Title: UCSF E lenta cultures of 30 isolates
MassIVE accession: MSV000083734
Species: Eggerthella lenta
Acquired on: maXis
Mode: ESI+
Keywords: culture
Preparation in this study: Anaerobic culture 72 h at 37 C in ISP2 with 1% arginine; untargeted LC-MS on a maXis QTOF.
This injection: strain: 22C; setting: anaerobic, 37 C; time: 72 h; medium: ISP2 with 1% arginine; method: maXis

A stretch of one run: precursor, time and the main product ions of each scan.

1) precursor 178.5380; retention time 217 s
strong (>30%): 133.0125 158.0241 167.0296
medium (5-30%): 75.0256 95.0845 115.9538 118.9466 119.0511 119.0860 122.1033 123.0640 123.0764 130.9824 132.9639 132.9891 148.9934 149.0281 151.0233 152.0975 163.0795 167.0574 173.0270
weak (<5%): 133.0623

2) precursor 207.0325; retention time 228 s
strong (>30%): 191.0032 207.0317
medium (5-30%): 84.9591 103.0316 111.9813 113.9484 113.9640 118.9978 125.9868 127.0046 133.0160 140.0093 140.0737 151.0064 152.0736 153.0192 157.0183 158.9720 159.0182 161.9497 163.1135 163.9641 164.9847 165.0051 178.9643 190.9524 192.0085 193.1158

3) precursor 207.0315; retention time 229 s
strong (>30%): 191.0019 207.0332
medium (5-30%): 82.9428 84.9577 100.9913 118.9961 121.0427 125.9841 130.1028 143.9964 146.9313 147.0281 152.0235 160.9533 165.9838 169.0639 171.0266 177.0847 177.9543 178.9631 179.0704 189.0275 190.0916 190.9778 191.0618 191.9996 196.9856 199.9139

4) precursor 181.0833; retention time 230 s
strong (>30%): 158.0263 167.0307
medium (5-30%): 75.0245 77.0214 114.9509 123.0457 123.0801 139.0107 140.0149 140.9565 141.0425 141.9565 149.0201 150.0188 159.0219 159.9690 160.0158 164.1025 168.0217 168.0583 170.9664 181.0836
weak (<5%): 110.0665 117.0715 131.9875 140.0486 150.0488 179.0262

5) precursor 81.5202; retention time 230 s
strong (>30%): 76.5148 79.0180

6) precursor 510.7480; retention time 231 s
strong (>30%): 490.2347 499.2390 499.7374
medium (5-30%): 97.0637 143.0210 147.0792 148.0321 156.9521 158.9974 166.0596 191.0676 202.0096 236.1020 237.0995 250.8302 251.0421 257.1436 259.0950 261.0319 279.0391 280.0575 336.1595 395.0369 436.9254 438.7080 481.0951 500.2356 509.2386

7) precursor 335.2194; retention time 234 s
strong (>30%): 335.2219
medium (5-30%): 102.0664 114.9909 143.0913 144.0656 157.0233 177.0268 180.9309 259.0782 329.1202 333.1710 333.2008
weak (<5%): 109.0635 115.0673 122.0947 128.0608 136.9509 152.1193 164.0516 166.9371 183.1344 193.1404 207.0524 263.0293 288.0168 296.1220 311.0008 326.8868

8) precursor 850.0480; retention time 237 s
strong (>30%): 808.0002
medium (5-30%): 121.0909 132.9987 167.9376 175.9848 225.9326 227.9278 228.9137 246.9199 247.9312 381.0734 543.9528 608.9524 655.9731 675.9889 809.0016 850.0493
weak (<5%): 198.9604 238.1281 695.9904 760.9599

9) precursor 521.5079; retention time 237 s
strong (>30%): 321.9280 395.4871 442.4876
medium (5-30%): 139.0092 149.9441 178.0750 193.0553 201.0120 219.0158 219.0949 221.1597 250.9751 260.1075 267.0732 298.1708 309.9047 386.4722 387.9084 402.0966 442.9883 451.4880 460.4930 489.4845 498.4931 498.5383 498.9986 503.1879 507.4901

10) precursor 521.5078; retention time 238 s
strong (>30%): 245.9351 267.1205 442.4853 498.4930 499.0006
medium (5-30%): 97.0659 110.0691 115.0061 115.0516 140.0703 155.1257 205.0830 209.0765 269.2095 287.0224 287.1564 300.1012 365.1933 375.1039 396.4893 401.0681 407.1544 417.2003 442.1650 451.4847 489.4927 507.5028 519.2697

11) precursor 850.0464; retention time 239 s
strong (>30%): 807.9982
medium (5-30%): 227.9240 228.9107 230.9190 245.9323 248.9183 299.9333 319.9350 543.9714 675.9951 809.0096 850.0410
weak (<5%): 166.0314 167.9369 175.9839 187.0523 225.9326 234.9742 238.9511 436.9504 655.9769

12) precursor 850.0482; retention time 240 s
strong (>30%): 808.0007
medium (5-30%): 208.0646 212.9154 213.1142 227.9249 245.9321 299.9268 319.9325 329.8961 563.9854 675.9794 808.9957 809.9931 848.4857 850.0471
weak (<5%): 181.0784 236.9603 243.9463 337.1343 353.0349 451.9532 761.3770

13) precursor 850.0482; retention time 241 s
strong (>30%): 808.0002
medium (5-30%): 227.9276 808.9971 850.0515
weak (<5%): 225.9272 228.9135 245.9310 299.9243 543.9607 655.9746

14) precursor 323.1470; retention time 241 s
strong (>30%): 323.1451
medium (5-30%): 86.0700 97.0675 110.9730 112.9888 113.0575 130.0637 132.9635 139.0770 148.0654 148.9940 160.0894 163.0721 166.0552 201.0087 233.1169 237.1216 246.9338 251.1260 254.9777 293.1018 297.0259 305.1728 313.0279 315.0392 321.1148 321.2021 321.2433

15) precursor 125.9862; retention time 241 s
strong (>30%): 84.9597
medium (5-30%): 81.0690 84.9370 98.0596 99.0763 108.0424 115.9624

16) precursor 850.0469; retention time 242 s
strong (>30%): 808.0020
medium (5-30%): 97.1034 153.0044 165.9409 175.9875 186.9654 212.9120 225.9276 227.9288 228.9090 236.9583 245.9372 247.9306 268.0923 319.9361 329.0172 374.7079 405.1018 414.1748 414.4500 543.9706 563.9752 583.9716 675.9717 676.9796 686.0958 755.8223 808.9985

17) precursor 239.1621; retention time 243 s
strong (>30%): 239.1606
medium (5-30%): 83.0841 112.0464 121.1027 123.0390 123.0835 152.0694 154.0245 156.9765 157.0178 165.1700 180.1124 181.0826 185.1102 195.9869 203.0839 207.1731 207.9210 215.0591 217.9722 221.0816 223.0736 225.0427 225.1357 227.0188 227.0545
weak (<5%): 84.9535 210.1226

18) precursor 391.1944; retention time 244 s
strong (>30%): 391.1951
medium (5-30%): 211.0799 359.1663 374.1931
weak (<5%): 127.0212 133.0645 139.0216 147.0795 151.0200 153.0731 155.0166 161.0926 162.1053 165.0388 167.0146 179.0508 195.0454 195.0834 226.0441 227.0717 275.0718 303.1091 318.1260 335.1337 360.1729 361.1688 375.1926 376.1883

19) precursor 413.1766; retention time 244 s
strong (>30%): 413.1754
medium (5-30%): 95.0482 125.0989 133.0389 179.0678 223.8798 341.1046
weak (<5%): 80.9504 101.0590 131.0003 139.0617 143.0364 145.0498 151.0401 177.0864 212.0126 220.1030 223.1026 227.1340 243.1413 261.0268 270.0778 271.0605 296.9841 325.1629 354.1860 356.0016 411.2273

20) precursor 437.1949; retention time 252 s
strong (>30%): 437.1974
medium (5-30%): 125.0188 131.0708 139.0086 140.0714 145.0485 151.0734 160.0557 175.0734 178.0801 188.9828 193.0969 208.0723 217.9286 223.1018 226.0445 249.1474 265.1719 278.1900 279.1261 294.1123 307.2545 318.0772 321.9990 353.2049 389.2531 422.2185 435.1554

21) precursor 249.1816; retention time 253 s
strong (>30%): 249.1818
medium (5-30%): 82.9793 84.0427 84.9374 131.0367 134.9907 135.0790 139.0082 151.0292 175.1101 176.9238 176.9877 182.1178 191.9483 205.1260 206.0030 207.0757 213.0906 214.9816 225.0542 226.0491
weak (<5%): 191.0607 201.0840 229.8536

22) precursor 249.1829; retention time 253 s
strong (>30%): 249.1849
medium (5-30%): 98.9710 99.0454 113.0635 115.0709 117.0687 119.0864 125.0566 130.0901 139.0058 147.0511 163.0307 168.1098 169.0857 184.9487 189.0165 191.0659 193.0833 199.0523 204.1058 207.0162 210.0230 213.1090 217.0216 227.0993 233.1523 243.1060
weak (<5%): 90.9785

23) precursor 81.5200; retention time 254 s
strong (>30%): 76.4920 76.5155 79.0184 79.2763

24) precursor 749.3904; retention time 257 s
strong (>30%): 375.1989
medium (5-30%): 343.1722 358.1923 376.2029
weak (<5%): 375.1443

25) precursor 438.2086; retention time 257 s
strong (>30%): 397.1807
medium (5-30%): 111.0420 398.1808 399.1998 415.1917
weak (<5%): 181.0852 333.1552

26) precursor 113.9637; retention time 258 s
strong (>30%): 113.9628
medium (5-30%): 96.0854 100.9431

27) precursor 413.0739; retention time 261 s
strong (>30%): 413.0745
medium (5-30%): 358.0676 411.2370
weak (<5%): 82.0230 84.0611 99.0422 121.0593 122.0367 123.0836 127.0752 164.0795 179.0995 183.0681 193.0586 193.0813 194.0224 195.1007 197.0764 211.1341 225.1542 231.1280 251.1257 260.7054 270.9428 301.0598 318.8346 404.6927 411.1819

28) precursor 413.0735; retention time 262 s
strong (>30%): 413.0739
medium (5-30%): 119.0926 123.0440 137.0585 139.0068 145.0518 153.0900 208.0349 299.1061 411.1614
weak (<5%): 123.0768 143.0930 173.0040 181.0894 193.0795 195.0300 247.1339 267.0878 273.0930 295.1228 298.0976 318.9339 322.0044 351.2141 355.0811 375.2893 411.0871 411.2148

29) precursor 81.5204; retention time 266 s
strong (>30%): 79.0174
medium (5-30%): 74.9740 76.0289 77.0137

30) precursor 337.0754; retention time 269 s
strong (>30%): 337.0756
medium (5-30%): 225.0438 265.0215 281.0513 297.0834 299.0618 300.0622
weak (<5%): 186.0305 187.0285 188.9741 190.9997 192.9996 195.0323 196.0322 205.0069 206.9839 207.0314 208.0331 209.0258 223.0642 224.9955 226.0434 227.0402 248.9926 266.0198 266.9986 283.0330 301.0591

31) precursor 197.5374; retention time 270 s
strong (>30%): 186.0284 195.0346
medium (5-30%): 75.0253 114.9520 130.9841 132.9612 133.0154 148.9933 149.0435 151.0249 177.0222 187.0265 188.9709 196.0320
weak (<5%): 178.0247 188.0184

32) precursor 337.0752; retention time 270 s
strong (>30%): 299.0633 337.0754
medium (5-30%): 207.0335 225.0448 248.9879 265.0209 266.9995 281.0521 282.0509 283.0329 297.0832 300.0625
weak (<5%): 186.0289 187.0285 191.0013 195.0337 196.0327 206.9839 208.0327 209.0134 209.0283 223.0645 226.0441 227.0415 249.9884 266.0221 301.0595 335.0643

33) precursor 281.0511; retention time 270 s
strong (>30%): 248.9887 265.0202 267.0002 281.0516
medium (5-30%): 179.0008 191.0011 192.9813 203.0009 205.0168 207.0318 209.0120 223.0280 225.0436 249.9880 250.9873 266.0200 267.9997 268.9969
weak (<5%): 176.9851 192.0023 194.9967 208.0352 210.0150 210.9910 226.0433 227.0247 229.0023

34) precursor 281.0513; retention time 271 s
strong (>30%): 248.9892 265.0200 266.9994 281.0516
medium (5-30%): 176.9856 179.0002 191.0004 192.0014 192.9797 194.9946 203.0015 205.0165 207.0331 209.0112 223.0272 225.0429 249.9903 250.9848 266.0204 267.9997 268.9966
weak (<5%): 133.0129 162.9686 164.9875 208.0342 210.0110 210.9907 227.0223

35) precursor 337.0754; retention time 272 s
strong (>30%): 337.0754
medium (5-30%): 186.0289 225.0443 281.0534 299.0621 300.0640
weak (<5%): 75.0263 114.9522 130.9825 187.0299 188.9714 191.0005 192.9771 195.0357 196.0327 207.0341 209.0291 223.0654 224.0376 224.0635 226.0622 227.0417 248.9888 265.0184 266.9986 282.0488 283.0445 301.0606

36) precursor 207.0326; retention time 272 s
strong (>30%): 191.0013 207.0339
medium (5-30%): 118.9977 133.0136 151.0242 162.9696 164.9844 192.0024 192.9996 196.9764
weak (<5%): 115.0017 189.0203 194.0145

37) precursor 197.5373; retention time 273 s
strong (>30%): 186.0298 195.0353
medium (5-30%): 75.0263 114.9516 148.9923 177.0240 187.0275 188.9712 196.0327

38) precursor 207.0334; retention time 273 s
strong (>30%): 191.0001 207.0323
medium (5-30%): 75.0260 164.9831 178.9674 192.0036 193.0021 194.0142
weak (<5%): 115.0036 143.9959 151.0233 176.9817 180.9789 189.0173 195.0087

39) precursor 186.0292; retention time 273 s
strong (>30%): 75.0260 76.0250 114.9519 132.9644 150.9737 163.9416 169.0850 186.0299
medium (5-30%): 84.9597 116.9713 130.9856 131.9198 143.9944 146.0562 151.0185 162.0138 167.0054 167.1423 177.0214 177.9388

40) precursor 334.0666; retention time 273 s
strong (>30%): 191.0015 207.0327 223.0643 225.0436
medium (5-30%): 75.0266 114.9525 133.0140 186.0282 188.9706 192.0013 195.0341 206.9796 208.0328 209.0120 224.0637 224.9916 226.0456 227.0248 248.9894 265.0212 266.9968 281.0528 282.0518 283.0519 297.0870 299.0614 300.0647 334.0665

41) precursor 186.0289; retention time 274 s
strong (>30%): 186.0304
medium (5-30%): 75.0267 75.0432 83.0840 84.9627 93.0366 100.9645 103.0769 109.0706 114.9564 120.9771 127.0944 132.9605 133.0158 139.9888 143.9724 143.9969 145.9297 147.0123 163.9700 169.1082 172.9382 173.0588 176.8724 177.0222 178.0202

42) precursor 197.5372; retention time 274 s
strong (>30%): 186.0295 195.0351
medium (5-30%): 75.0256 177.0229 187.0249 196.0326

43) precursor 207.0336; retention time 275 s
strong (>30%): 191.0018 207.0318
medium (5-30%): 75.0256 84.9599 118.9965 125.9893 164.9879 180.9882 182.9173 186.0286 194.0147 194.9962
weak (<5%): 93.0377 121.0747 132.9658 149.0948 150.0447 152.0255 163.0722 163.9582 177.0259 178.9541 187.0228 189.0202 189.9917 192.0041 192.9851 196.9763

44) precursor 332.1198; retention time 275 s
strong (>30%): 191.0017 207.0332 223.0638 225.0441
medium (5-30%): 114.9509 186.0312 188.9704 192.0013 205.0003 208.0332 209.0111 209.0276 224.0627 226.0468 227.0333 248.9874 265.0204 266.0153 266.9974 281.0505 297.0746 299.0606 300.0679 301.0433
weak (<5%): 132.9713 210.9967 289.2300 299.0217

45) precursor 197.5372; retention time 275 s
strong (>30%): 186.0292 195.0347
medium (5-30%): 75.0259 133.0129 177.0220 187.0255 196.0306
weak (<5%): 179.1118 188.9706

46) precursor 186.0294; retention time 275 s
strong (>30%): 75.0256 84.9588 167.0591 186.0272
medium (5-30%): 84.9345 100.0167 101.9316 116.9668 118.9688 125.0928 128.9507 129.0655 130.9813 132.9646 133.0238 143.9682 143.9968 149.0476 150.9557 150.9775 161.9728 167.0119 167.1035 170.1111 177.0199 178.9663

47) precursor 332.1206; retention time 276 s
strong (>30%): 191.0022 207.0331 209.0120 223.0639 225.0440 299.0608
medium (5-30%): 95.0853 114.9524 162.9678 186.0283 188.9752 189.0214 192.0012 195.0328 196.0334 208.0335 210.0140 224.0632 226.0398 226.0640 227.0216 281.0037 281.0530 282.0525 283.0294 283.0547 300.0610 301.0654

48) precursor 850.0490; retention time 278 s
strong (>30%): 808.0004
medium (5-30%): 227.9277 258.9603 675.9852 809.0047 850.0486
weak (<5%): 210.9136 225.9338 246.9299 320.9187 522.6500

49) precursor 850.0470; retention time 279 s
strong (>30%): 807.9987
medium (5-30%): 151.0381 152.0187 175.9877 176.8541 207.9167 212.9140 223.0939 235.9780 236.9635 245.9376 248.9053 268.9303 281.9225 299.9286 366.2791 369.0566 383.1443 543.9658 555.2650 563.9655 635.9795 675.9816 676.9714 807.9355 809.0120 837.4432 850.0549

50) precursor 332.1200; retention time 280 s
strong (>30%): 207.0331 223.0643 225.0434
medium (5-30%): 123.1217 191.0012 208.0357 209.0103 224.0646 226.0462 227.0368 265.0259 281.0525 283.0359 297.0816 299.0626 300.0584
weak (<5%): 95.0814 131.0844 187.0302 234.1631

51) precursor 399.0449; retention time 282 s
strong (>30%): 188.9681 205.0003 223.0146 353.0403 371.0512
medium (5-30%): 82.9435 97.0665 114.9524 115.9563 130.9872 147.0562 147.0779 154.0577 168.1131 181.0831 206.9905 207.9799 221.1157 223.0914 224.9894 237.1166 325.1620 345.9860 353.0841 370.9672 372.0181 372.0496 379.0937
